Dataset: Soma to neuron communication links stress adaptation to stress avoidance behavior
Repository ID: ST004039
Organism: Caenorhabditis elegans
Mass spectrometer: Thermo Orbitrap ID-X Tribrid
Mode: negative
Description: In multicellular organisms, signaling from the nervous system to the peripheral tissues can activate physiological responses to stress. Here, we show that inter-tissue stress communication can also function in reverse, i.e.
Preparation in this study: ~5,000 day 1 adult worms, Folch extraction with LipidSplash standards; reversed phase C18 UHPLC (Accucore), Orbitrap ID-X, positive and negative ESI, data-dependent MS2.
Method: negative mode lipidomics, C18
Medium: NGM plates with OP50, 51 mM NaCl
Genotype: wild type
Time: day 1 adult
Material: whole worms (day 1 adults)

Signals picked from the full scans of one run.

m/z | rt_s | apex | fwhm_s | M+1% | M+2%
773.6162 | 930 | 4.7e5 | 8 | 41 | -
612.5564 | 930 | 2.1e5 | 12 | 53 | -
830.5900 | 930 | 2.0e5 | 8 | - | -
726.5862 | 930 | 1.9e5 | 8 | - | -
666.4940 | 930 | 1.1e5 | 9 | - | -
719.3133 | 930 | 1.1e5 | 12 | - | -
559.2754 | 930 | 6.5e4 | 36 | - | -
257.2119 | 930 | 5.0e4 | 23 | - | -
802.6394 | 932 | 4.8e5 | 8 | 57 | -
1416.0790 | 932 | 1.9e5 | 6 | - | -
865.6358 | 932 | 1.9e5 | 6 | - | -
487.2544 | 932 | 1.2e5 | 125 | - | -
944.6630 | 932 | 1.2e5 | 6 | - | -
465.2336 | 932 | 6.7e4 | 140 | - | -
531.2444 | 932 | 6.1e4 | 40 | - | -
509.2599 | 932 | 6.1e4 | 55 | - | -
515.3220 | 932 | 5.1e4 | 21 | - | -
771.6344 | 933 | 1.8e5 | 8 | - | -
770.5306 | 933 | 1.8e5 | 6 | - | -
507.2442 | 933 | 6.5e4 | 224 | - | -
673.5557 | 935 | 1.1e5 | 6 | - | -
898.6526 | 935 | 9.8e4 | 11 | - | -
798.6005 | 935 | 8.6e4 | 6 | - | -
896.6370 | 936 | 1.1e5 | 6 | - | -
830.6352 | 936 | 1.1e5 | 6 | - | -
864.5729 | 936 | 1.0e5 | 8 | - | -
842.6259 | 936 | 6.6e4 | 6 | - | -
334.1587 | 936 | 4.9e4 | 18 | - | -
729.5879 | 938 | 4.7e5 | 6 | 54 | -
818.6268 | 938 | 1.9e5 | 9 | 35 | -
954.6400 | 938 | 1.1e5 | 9 | 82 | -
773.5890 | 938 | 1.1e5 | 8 | - | -
858.6209 | 938 | 9.0e4 | 11 | - | -
831.6588 | 939 | 1.4e5 | 8 | - | -
675.5200 | 939 | 1.3e5 | 6 | - | -
827.5886 | 939 | 1.1e5 | 6 | - | -
928.6245 | 939 | 7.7e4 | 6 | - | -
625.5044 | 941 | 4.4e5 | 14 | 39 | -
856.6424 | 941 | 1.3e5 | 8 | - | -
365.2669 | 941 | 9.6e4 | 24 | - | -
